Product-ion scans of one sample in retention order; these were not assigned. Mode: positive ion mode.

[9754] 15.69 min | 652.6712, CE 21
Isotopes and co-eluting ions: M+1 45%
m/e | 88.112 | 135.976 | 593.598 | 652.671
intensity | 100 | 7 | 11 | 38

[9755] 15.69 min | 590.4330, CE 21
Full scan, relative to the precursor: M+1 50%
m/e | 77.040 | 102.128 | 118.995 | 179.845 | 302.273 | 590.428
intensity | 12 | 100 | 12 | 15 | 16 | 22

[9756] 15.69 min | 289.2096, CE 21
m/e | 57.953 | 86.999 | 88.112 | 93.053 | 120.894 | 121.126 | 190.233
intensity | 13 | 15 | 100 | 14 | 14 | 18 | 15

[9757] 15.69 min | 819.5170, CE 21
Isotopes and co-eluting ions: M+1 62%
m/e | 156.175 | 213.874 | 320.274 | 354.071 | 396.021 | 800.011
intensity | 100 | 78 | 74 | 97 | 85 | 81

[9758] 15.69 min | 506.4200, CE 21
m/e | 102.128 | 116.107 | 198.030 | 331.127 | 447.116 | 489.469 | 499.830
intensity | 100 | 93 | 69 | 76 | 77 | 70 | 76

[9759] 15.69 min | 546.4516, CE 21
m/e | 86.935 | 156.138 | 158.964 | 174.113 | 242.085 | 318.184 | 336.724 | 397.205 | 539.794
intensity | 35 | 100 | 42 | 53 | 37 | 37 | 39 | 41 | 33

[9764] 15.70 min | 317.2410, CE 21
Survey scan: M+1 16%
m/e | 82.064 | 102.128 | 158.822 | 274.985 | 299.161
intensity | 11 | 100 | 8 | 9 | 12

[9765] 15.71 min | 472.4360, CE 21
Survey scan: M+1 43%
m/e | 57.308 | 58.903 | 78.983 | 84.759 | 88.701 | 89.521 | 102.128 | 111.317 | 113.174 | 152.253 | 161.599 | 196.503
intensity | 36 | 28 | 30 | 35 | 27 | 26 | 100 | 31 | 29 | 31 | 31 | 34

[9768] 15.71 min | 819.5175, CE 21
m/e | 96.857 | 203.086 | 298.768 | 609.002
intensity | 27 | 100 | 22 | 27

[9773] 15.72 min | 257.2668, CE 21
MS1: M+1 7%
m/e | 63.892 | 85.062 | 163.897 | 194.008 | 195.012 | 196.005 | 203.086 | 243.923 | 257.267
intensity | 1 | 1 | 1 | 1 | 3 | 2 | 4 | 1 | 100

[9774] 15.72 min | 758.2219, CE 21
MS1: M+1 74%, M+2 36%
m/e | 149.045 | 156.037 | 221.084 | 225.043 | 239.095 | 281.051 | 299.061 | 341.017 | 355.071 | 359.030 | 415.037 | 429.089 | 503.107 | 758.222
intensity | 8 | 3 | 10 | 3 | 5 | 13 | 30 | 6 | 15 | 12 | 14 | 14 | 10 | 100

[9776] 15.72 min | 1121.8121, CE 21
m/e | 200.137 | 254.319 | 315.855 | 689.049 | 871.191 | 947.685 | 1020.171
intensity | 82 | 84 | 100 | 77 | 93 | 91 | 84

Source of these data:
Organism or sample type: Homo sapiens; human cytomegalovirus
Acquired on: Thermo Orbitrap Exploris 240
This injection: dose: 100 ug/mL; time: 72 hours post infection; treatment: HCMV infection with phosphonoacetic acid; method: positive mode, reversed phase C18; material: cultured primary fibroblast cells; strain: primary human foreskin fibroblasts (HFF)
Study: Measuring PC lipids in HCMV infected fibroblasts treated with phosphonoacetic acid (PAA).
